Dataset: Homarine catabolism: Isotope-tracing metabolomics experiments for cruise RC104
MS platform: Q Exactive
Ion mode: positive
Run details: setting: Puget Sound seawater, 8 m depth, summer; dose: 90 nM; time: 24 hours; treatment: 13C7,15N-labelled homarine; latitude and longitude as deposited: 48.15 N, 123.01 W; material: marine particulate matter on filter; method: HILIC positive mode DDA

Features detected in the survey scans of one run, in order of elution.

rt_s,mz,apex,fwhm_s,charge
144,330.1907,2.4e4,46,-
144,218.1386,2.3e4,9,-
144,363.1798,2.3e4,9,-
144,181.0859,2.3e4,8,-
144,548.2714,2.2e4,5,-
144,211.1076,2.2e4,17,-
144,423.2233,2.2e4,7,-
144,376.2328,2.1e4,12,-
144,316.1753,2.1e4,21,-
144,136.0757,2.0e4,7,-
144,195.1017,2.0e4,7,-
144,258.1698,2.0e4,28,-
144,386.2172,2.0e4,9,-
144,277.1433,1.9e4,12,-
144,372.2014,1.9e4,37,-
144,246.1698,1.9e4,44,-
144,125.0599,1.8e4,11,-
144,460.2540,1.8e4,12,-
144,227.1277,1.8e4,7,-
144,184.1332,1.8e4,7,-
144,228.1230,1.8e4,8,-
144,254.1596,1.8e4,17,-
144,182.1175,1.7e4,50,-
144,296.1350,1.7e4,7,-
144,446.2607,1.6e4,5,-
144,432.2227,1.6e4,14,-
144,128.1071,1.6e4,20,-
144,177.0910,1.5e4,11,-
144,227.1389,1.5e4,11,-
144,180.1019,1.5e4,24,-
144,368.1913,1.4e4,14,-
144,288.1803,1.4e4,31,-
144,290.1959,1.4e4,15,-
144,318.1909,1.3e4,34,-
144,158.0812,1.3e4,21,-
144,274.1283,1.2e4,10,-
144,193.0859,1.1e4,14,-
144,200.1281,1.1e4,11,-
145,215.1390,5.0e4,4,-
145,345.2132,3.7e4,5,-
145,246.1334,3.1e4,13,-
145,156.1019,2.7e4,15,-
145,304.1864,2.7e4,5,-
145,161.0808,2.4e4,5,-
145,122.5472,2.4e4,116,-
145,138.0662,2.0e4,26,-
145,272.1702,1.9e4,5,-
145,204.1361,1.7e4,5,-
145,142.0862,1.5e4,36,-
145,154.0862,1.5e4,20,-
145,125.0711,1.5e4,77,-
147,242.2225,3.0e4,58,-
147,440.2487,1.9e4,10,-
147,144.1019,1.9e4,15,-
147,128.0707,1.7e4,33,-
147,329.2795,1.6e4,52,-
148,123.0405,3.1e4,54,-
148,417.1729,1.8e4,7,-
148,225.1207,1.5e4,15,-
148,166.0498,1.2e4,20,-
148,218.1022,9.2e3,15,-
148,157.0285,7.3e3,40,-
150,97.9917,4.2e4,45,-
150,195.0879,1.2e4,41,-
150,141.0508,1.1e4,49,-
150,113.0712,9.3e3,16,-
151,315.3004,1.5e4,44,-
151,216.0960,8.9e3,29,-
151,140.0212,8.6e3,28,-
151,223.1076,8.2e3,12,-
151,225.0293,7.5e3,108,-
151,82.0657,7.3e3,26,-
151,98.0605,6.9e3,54,-
153,408.2224,1.7e4,22,-
153,302.1708,1.6e4,20,-
153,68.0502,9.0e3,22,-
153,301.1044,6.7e3,7,-
154,156.9906,2.4e4,119,-
154,172.1524,9.5e3,189,-
154,215.0887,9.0e3,38,-
154,182.0236,7.9e3,43,-
154,114.0552,7.6e3,10,-
155,282.1195,1.9e4,56,-
155,380.1912,1.3e4,16,-
155,219.1226,1.2e4,20,-
155,196.0803,7.3e3,25,-
157,298.0966,3.3e4,26,-
157,148.0392,9.0e3,155,-
157,202.9215,8.0e3,12,-
157,256.0588,7.8e3,170,-
157,203.9555,7.8e3,25,-
158,94.0455,1.9e4,43,-
158,137.9838,1.0e4,29,-
160,102.0342,1.8e4,99,-
160,184.8889,1.2e4,113,-
160,106.9719,9.0e3,179,-
160,213.0936,7.7e3,16,-
161,165.0400,4.0e4,26,-
161,175.0964,3.7e4,50,-
161,162.9069,1.9e4,178,-
161,228.1441,1.7e4,43,-
161,171.1855,7.7e3,170,-
161,212.0327,7.5e3,89,-
163,250.0933,1.1e4,22,-
163,162.9844,8.6e3,100,-
163,116.1072,8.1e3,43,-
163,158.0964,7.2e3,54,-
163,245.1495,6.8e3,6,-
163,229.1909,6.6e3,12,-
164,79.0218,3.5e4,29,-
164,172.0967,1.4e4,122,-
166,112.0953,6.9e3,44,-
167,89.0715,1.5e4,41,-
169,210.1335,2.7e4,51,-
170,475.2969,7.9e3,141,-
170,193.1071,7.0e3,35,-
171,350.0568,1.2e4,25,-
171,157.1699,1.2e4,113,-
171,118.1228,6.6e3,31,-
173,127.0503,2.2e4,34,-
173,146.0600,1.6e4,29,-
173,179.0636,7.1e3,29,-
175,84.0579,4.1e4,107,-
175,265.0793,1.8e4,34,-
177,126.0550,1.3e4,24,-
177,287.0611,1.3e4,32,-
179,97.0401,4.7e4,34,-
179,124.0969,7.5e3,29,-
179,347.3055,6.9e3,51,-
180,167.0927,5.3e4,34,1
182,148.0966,9.7e3,13,-
183,216.0962,1.0e4,78,-
183,240.1705,6.9e3,33,-
185,144.0655,1.3e4,136,-
185,215.0889,9.8e3,32,-
186,264.1076,1.1e4,50,-
189,148.0967,9.4e3,12,-
189,244.1906,6.9e3,78,-
191,69.0454,3.6e4,69,-
191,178.1226,1.7e4,133,-
191,166.0611,1.4e4,29,-
194,126.0550,1.2e4,16,-
194,156.1383,7.6e3,185,-
194,135.1016,7.2e3,152,-
195,213.0942,7.5e3,57,-
198,216.0664,7.4e3,103,-
198,161.0808,7.2e3,28,-
200,153.1022,2.6e4,38,-
200,292.1388,1.7e4,60,-
200,140.0818,7.3e3,94,-
203,259.1691,8.3e3,165,-
207,82.0657,2.7e4,28,-
207,148.0965,1.0e4,16,-
208,142.0975,3.3e4,25,-
210,247.1028,1.1e4,31,-
210,118.0614,1.0e4,31,-
211,150.0774,1.7e4,29,-
211,328.1599,7.4e3,29,-
211,117.0549,7.0e3,32,-
213,225.1208,3.0e4,38,-
213,211.1076,1.2e4,13,-
213,152.0567,9.3e3,31,-
213,163.0423,9.0e3,37,-
213,300.1915,7.0e3,57,-
214,345.2130,9.7e3,44,-
216,217.1584,1.4e4,12,-
216,148.0967,7.3e3,22,-
216,278.2024,7.0e3,57,-
217,219.1226,1.2e4,34,-
217,204.1361,1.1e4,38,-
217,215.0890,8.3e3,20,-
219,111.0556,2.4e4,40,-
219,299.0806,1.8e4,29,-
221,254.1032,2.1e4,35,-
221,246.0365,1.8e4,29,-
221,344.1385,1.4e4,28,-
221,342.1756,1.1e4,34,-
221,124.0952,9.2e3,183,-
221,178.0723,6.6e3,25,-
223,213.1386,7.2e3,100,-
224,255.1126,2.6e4,35,-
224,141.0658,2.1e4,31,-
224,74.0607,1.7e4,56,-
224,155.0338,1.5e4,26,-
224,304.1864,1.3e4,51,-
226,142.0863,1.2e4,40,-
226,256.1160,1.0e4,32,-
227,211.1075,1.0e4,7,-
227,255.1190,7.6e3,32,-
229,217.1070,5.1e4,16,-
229,256.1097,1.4e4,35,-
229,223.1076,1.4e4,35,-
229,151.1158,1.3e4,40,-
230,255.1064,2.3e4,34,-
230,267.1339,1.7e4,76,-
230,119.0354,8.6e3,37,-
232,137.0588,3.6e4,35,-
232,306.1811,8.0e3,12,-
232,296.0455,6.9e3,78,-
233,168.0655,1.8e4,22,-
233,138.0621,1.6e4,28,-
233,75.0559,1.2e4,79,-
233,98.0605,9.5e3,41,-
233,270.1545,7.0e3,32,-
235,254.1159,2.2e4,37,-
235,125.0962,8.8e3,48,-
236,116.0708,6.4e4,27,-
236,150.0550,1.2e4,24,-
236,139.0655,7.6e3,35,-
236,138.0685,7.1e3,31,-
236,136.0757,6.8e3,82,-
238,124.1122,1.1e4,39,-
239,354.3365,6.9e3,21,-
239,107.0858,6.8e3,39,-
240,170.1175,6.0e4,29,1
240,188.1281,4.7e4,31,1
240,233.1859,3.5e4,31,-
240,142.1226,2.6e4,38,-
240,153.0910,6.7e3,48,-
242,281.1494,2.6e4,48,-
242,78.9563,1.7e4,182,-
242,279.1372,1.6e4,53,-
242,116.1072,8.1e3,66,-
242,268.1753,7.6e3,23,-
245,255.1313,1.2e4,48,-
245,316.1877,9.2e3,165,-
245,286.1758,7.2e3,142,-
246,223.1175,2.8e4,29,-
246,118.1228,7.2e3,83,-
246,166.1074,6.8e3,70,-
248,205.1070,1.6e4,26,-
248,206.0672,8.0e3,29,-
251,240.1441,1.4e4,23,-
251,108.0685,8.0e3,97,-
252,204.0866,1.3e4,32,-
252,102.0666,6.9e3,36,-
254,213.0946,1.0e4,15,-
254,230.1579,8.7e3,70,-
255,221.0954,3.2e4,47,-
255,112.0508,2.1e4,84,-
255,190.1266,1.5e4,58,-
255,236.0732,9.3e3,73,-
257,250.1284,8.7e3,29,-
257,233.0872,8.6e3,51,-
258,163.0753,7.0e3,98,-
259,211.1052,1.6e4,52,-
259,138.0549,1.2e4,48,-
259,190.1203,9.3e3,51,-
259,268.1541,6.8e3,51,-
261,111.0394,1.0e4,102,-
261,126.0437,8.5e3,33,-
261,101.0794,7.4e3,92,-
263,126.0398,1.5e4,26,-
264,83.0559,1.4e4,10,-
264,130.0532,6.7e3,23,-
267,125.0364,7.1e4,29,-
267,226.0821,9.6e3,38,-
267,165.0659,8.0e3,45,-
268,127.0494,5.3e4,28,-
268,127.0431,1.4e4,28,-
270,128.0465,3.7e4,30,-
270,246.0542,3.6e4,29,-
270,158.1539,1.0e4,66,-
270,610.1835,7.9e3,59,-
271,233.1119,1.8e4,40,-
271,131.0565,1.7e4,29,-
271,213.1466,1.0e4,153,-
271,367.3316,9.4e3,185,-
271,245.0954,6.8e3,38,-
273,112.0620,2.1e4,32,-
273,216.0964,1.2e4,49,-
273,217.0887,1.2e4,41,-
273,176.0917,1.1e4,49,-
273,123.0554,7.4e3,34,-
273,155.1178,7.2e3,129,-
273,186.0761,6.8e3,42,-
273,107.0858,6.6e3,18,-
274,99.0557,2.3e4,25,-
274,224.0586,8.2e3,36,-
274,196.0803,7.1e3,12,-
276,253.1181,2.6e4,56,-
276,291.1119,1.0e4,28,-
276,176.1070,8.5e3,96,-
277,144.1383,3.4e4,25,-
279,269.1162,8.0e3,29,-
280,189.0690,1.3e4,25,-
280,140.0818,7.0e3,41,-
280,122.0715,6.7e3,30,-
281,254.1609,3.0e4,32,-
281,237.1960,7.4e3,69,-
281,244.1906,6.9e3,55,-
284,115.0868,2.3e4,30,-
284,192.0767,1.5e4,30,-
287,127.0325,4.7e4,36,-
287,132.1019,2.9e4,33,-
287,83.0561,2.0e4,33,-
287,176.1434,1.1e4,71,-
287,313.1432,8.1e3,42,-
289,181.1627,7.4e3,152,-
290,226.1283,3.9e4,31,-
290,297.2535,1.3e4,44,-
290,110.0716,1.3e4,224,-
290,213.0941,8.7e3,10,-
291,209.1018,7.8e4,25,-
293,321.1654,2.7e4,33,-
293,220.1332,2.6e4,11,-
293,146.0811,8.9e3,62,-
293,399.3941,7.2e3,52,-
293,272.1172,7.0e3,13,-
293,126.1027,6.8e3,24,-
294,272.1109,1.6e4,37,-
294,273.1142,1.1e4,22,-
296,141.1134,2.8e4,36,-
296,273.1079,1.1e4,30,-
296,163.0964,9.0e3,20,-
296,222.1488,8.1e3,9,-
296,438.3786,7.5e3,46,-
297,270.0980,2.8e4,31,-
299,271.1013,3.4e4,28,-
299,199.1111,2.6e4,25,-
299,251.1059,1.2e4,59,-
299,331.1973,1.2e4,89,-
299,174.0761,8.2e3,31,-
299,274.1112,7.9e3,28,-
299,104.1073,6.9e3,136,-
299,302.3051,6.8e3,19,-
300,270.1043,6.6e4,36,-
300,176.0351,1.8e4,14,-
300,479.1917,9.0e3,37,-
300,121.0888,7.8e3,86,-
300,168.9460,7.3e3,69,-
301,276.1076,4.6e4,41,1
301,272.1046,1.9e4,33,-
301,120.1021,1.2e4,23,-
301,144.0654,1.2e4,34,-
301,276.1341,1.0e4,60,-
301,203.9335,1.0e4,69,-
301,94.0530,9.6e3,205,-
301,132.0557,9.4e3,78,-
301,172.1807,7.1e3,11,-
303,247.8844,1.2e4,195,-
303,168.1577,8.1e3,16,-
303,272.2582,7.8e3,130,-
303,170.1288,7.8e3,144,-
303,278.2024,7.6e3,36,-
303,247.1110,7.0e3,10,-
304,232.1542,1.9e4,36,-
304,289.1075,1.6e4,21,-
304,83.0749,7.6e3,70,-
306,135.6524,2.1e4,15,-
306,136.4727,2.0e4,15,-
306,213.0945,9.5e3,13,-
306,358.2333,8.6e3,156,-
306,83.2569,6.8e3,24,-
306,82.8656,6.6e3,46,-
307,160.0617,3.3e4,29,1
307,101.1077,1.8e4,190,-
307,136.0908,1.4e4,26,-
307,220.1370,1.4e4,53,-
307,227.1541,1.1e4,18,-
307,476.1794,9.0e3,53,-
307,263.0977,7.5e3,46,-
307,237.1960,7.2e3,36,-
308,146.0636,3.4e4,30,-
308,142.0630,2.9e4,24,-
308,142.0693,2.7e4,26,-
308,290.1708,1.9e4,91,-
308,158.0437,1.9e4,20,-
308,278.2113,1.1e4,122,-
308,158.0964,1.0e4,30,-
308,93.0219,9.1e3,176,-
308,94.0404,9.0e3,33,-
308,284.2946,8.7e3,14,-
308,84.0813,8.4e3,14,-
308,198.0171,8.0e3,33,-
310,119.0354,7.1e4,32,1
310,139.0528,5.4e4,26,-
310,129.1023,2.6e4,31,-
310,349.1438,2.6e4,27,1
310,170.0811,1.4e4,46,-
310,140.0751,1.3e4,26,-
310,147.9592,1.2e4,24,-
310,145.0666,9.9e3,20,-
310,279.1336,8.9e3,39,-
310,113.0712,7.6e3,14,-
310,134.1177,6.8e3,18,-
310,86.0799,6.7e3,24,-
311,83.0560,1.9e4,17,-
311,177.0883,1.7e4,20,-
311,361.2077,8.9e3,21,-
311,124.0758,7.2e3,24,-
311,83.0469,7.2e3,78,-
313,140.0562,6.2e4,27,-
313,84.0580,5.4e4,60,-
313,136.0719,4.9e4,23,-
313,194.1175,3.4e4,10,-
313,144.9274,3.3e4,179,-
313,109.0512,2.1e4,11,-
313,143.1542,1.8e4,120,-
313,199.1804,1.2e4,68,-
